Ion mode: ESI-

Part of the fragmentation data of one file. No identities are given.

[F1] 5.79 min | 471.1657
471.166 (100)

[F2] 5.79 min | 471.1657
85.029 (54), 283.061 (100), 471.168 (54)

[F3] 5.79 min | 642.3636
112.985 (3), 292.192 (4), 501.177 (10), 502.180 (3), 585.328 (4), 594.387 (87), 595.390 (30), 596.393 (6), 630.364 (100), 631.367 (34), 632.362 (34), 633.364 (11), 640.393 (96), 640.426 (6)

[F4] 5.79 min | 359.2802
359.280 (100)

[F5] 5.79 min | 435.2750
435.275 (100)

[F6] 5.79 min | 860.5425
96.960 (12), 265.148 (100), 860.544 (6)

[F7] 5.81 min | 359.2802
75.009 (13), 359.280 (100)

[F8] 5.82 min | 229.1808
229.181 (100)

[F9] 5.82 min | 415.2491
271.228 (23), 415.249 (100)

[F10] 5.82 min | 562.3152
562.315 (100)

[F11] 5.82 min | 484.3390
484.339 (100)

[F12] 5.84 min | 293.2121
293.212 (100)

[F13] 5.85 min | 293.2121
293.212 (100)

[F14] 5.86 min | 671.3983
61.988 (100), 341.221 (2), 608.405 (4), 671.400 (30)

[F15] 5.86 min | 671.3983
61.988 (100), 78.959 (2)

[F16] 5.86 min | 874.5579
96.960 (100), 265.148 (98)

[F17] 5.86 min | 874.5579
96.960 (100), 265.148 (96)

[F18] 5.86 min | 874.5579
96.960 (100), 265.148 (93)

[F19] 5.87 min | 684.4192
608.403 (100)

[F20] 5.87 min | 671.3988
61.988 (100), 78.959 (2), 152.996 (4), 255.233 (8), 279.234 (3), 341.219 (2), 391.226 (4), 608.404 (4), 671.402 (24)

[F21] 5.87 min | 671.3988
61.988 (100), 152.996 (4), 255.233 (7), 279.233 (3), 391.226 (3), 608.404 (3)

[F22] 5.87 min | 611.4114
608.403 (100), 609.406 (36)

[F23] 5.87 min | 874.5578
96.960 (12), 265.148 (100), 874.558 (11)

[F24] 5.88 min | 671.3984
608.403 (88), 609.406 (32), 610.409 (7), 644.380 (36), 645.383 (13), 646.378 (12), 647.380 (4), 654.408 (100), 655.411 (37), 656.414 (8), 671.398 (10)

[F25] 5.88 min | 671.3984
61.988 (100), 608.404 (3), 671.398 (29)

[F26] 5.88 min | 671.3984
61.988 (100), 341.220 (2), 608.403 (3), 671.396 (21)

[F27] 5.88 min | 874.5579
96.960 (100), 265.148 (86)

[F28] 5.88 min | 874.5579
96.960 (100), 265.148 (98)

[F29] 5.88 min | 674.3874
674.387 (100)

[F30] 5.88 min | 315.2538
297.244 (6), 315.254 (100)

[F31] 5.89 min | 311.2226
311.223 (100)

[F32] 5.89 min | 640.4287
640.430 (100)

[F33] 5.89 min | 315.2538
141.129 (7), 315.254 (100)

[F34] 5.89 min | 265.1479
96.960 (26), 265.148 (100)

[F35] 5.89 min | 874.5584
96.960 (13), 265.148 (100), 874.559 (8)

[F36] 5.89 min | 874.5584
96.960 (11), 265.148 (100), 874.560 (12)

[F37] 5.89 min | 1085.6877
1085.688 (100)

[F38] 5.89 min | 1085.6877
279.233 (86), 476.279 (100), 1085.690 (15)

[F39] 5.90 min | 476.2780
279.233 (100), 476.278 (65)

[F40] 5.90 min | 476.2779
279.233 (100), 476.278 (66)

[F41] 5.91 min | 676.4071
676.407 (100)

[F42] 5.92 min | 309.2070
309.207 (100)

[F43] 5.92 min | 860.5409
96.960 (11), 265.148 (100), 608.404 (2), 860.545 (12)

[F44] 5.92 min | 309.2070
291.197 (100), 309.207 (84)

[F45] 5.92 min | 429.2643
309.207 (7), 429.264 (100)

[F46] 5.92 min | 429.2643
429.265 (100)

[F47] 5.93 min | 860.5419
860.542 (100)

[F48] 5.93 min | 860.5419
96.960 (100), 265.148 (97)

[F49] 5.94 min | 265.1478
96.960 (27), 265.148 (100)

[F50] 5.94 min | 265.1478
96.960 (28), 265.148 (100)

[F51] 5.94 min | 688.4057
688.405 (100)

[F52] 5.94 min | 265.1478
265.148 (100)

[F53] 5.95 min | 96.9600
89.024 (29), 96.960 (100)

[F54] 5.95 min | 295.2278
295.228 (100)

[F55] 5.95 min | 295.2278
277.218 (3), 295.228 (100)

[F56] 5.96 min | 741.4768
741.477 (100)

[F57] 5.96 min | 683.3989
61.988 (100), 683.400 (21)

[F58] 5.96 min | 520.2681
520.268 (100)

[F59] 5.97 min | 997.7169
997.717 (100)

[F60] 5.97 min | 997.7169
498.356 (100)

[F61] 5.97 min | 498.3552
498.355 (100)

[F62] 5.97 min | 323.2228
323.223 (100)

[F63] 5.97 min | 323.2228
305.213 (100), 323.224 (42)

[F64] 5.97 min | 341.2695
341.270 (100)

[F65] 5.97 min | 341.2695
311.259 (11), 341.270 (100)

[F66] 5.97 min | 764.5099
764.510 (100)

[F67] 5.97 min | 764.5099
96.960 (90), 265.148 (100)

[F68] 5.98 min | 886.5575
886.558 (100)

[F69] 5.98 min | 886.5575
79.957 (3), 96.960 (100), 265.148 (98)

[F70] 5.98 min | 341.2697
311.259 (12), 341.270 (100)

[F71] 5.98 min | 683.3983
656.380 (100), 657.383 (45), 658.378 (33), 659.380 (12), 660.384 (2), 683.398 (21)

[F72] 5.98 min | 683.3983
61.988 (100), 620.404 (3), 683.398 (20)

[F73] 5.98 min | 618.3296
498.355 (100), 499.358 (29), 500.361 (5), 523.327 (7), 524.331 (2), 534.331 (4), 618.330 (10)

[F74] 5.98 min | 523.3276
523.328 (100)

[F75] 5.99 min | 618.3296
145.053 (7), 297.157 (31), 403.199 (21), 549.260 (100)

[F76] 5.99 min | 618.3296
179.119 (15), 253.167 (10), 329.139 (17), 377.219 (11), 618.332 (100)

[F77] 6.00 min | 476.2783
476.278 (100)

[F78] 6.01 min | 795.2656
309.113 (36), 321.113 (77), 339.124 (100)

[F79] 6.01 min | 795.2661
795.266 (100)

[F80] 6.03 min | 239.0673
207.041 (3), 239.067 (100)

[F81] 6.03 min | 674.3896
674.390 (100)

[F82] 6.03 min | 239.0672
239.067 (100)

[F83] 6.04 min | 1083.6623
504.310 (5), 564.331 (100), 565.334 (31), 566.337 (6), 638.414 (3), 1083.663 (3)

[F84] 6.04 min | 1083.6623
279.233 (89), 504.310 (99), 564.332 (100)

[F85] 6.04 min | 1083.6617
279.233 (67), 504.310 (100)

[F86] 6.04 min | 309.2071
265.217 (34), 309.207 (100)

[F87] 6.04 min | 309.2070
265.217 (43), 309.207 (100)

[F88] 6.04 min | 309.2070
309.207 (100)

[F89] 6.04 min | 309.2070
265.217 (39), 309.207 (100)

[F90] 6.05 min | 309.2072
265.218 (37), 309.208 (100)

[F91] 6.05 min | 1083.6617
279.233 (98), 504.310 (100), 564.331 (94)
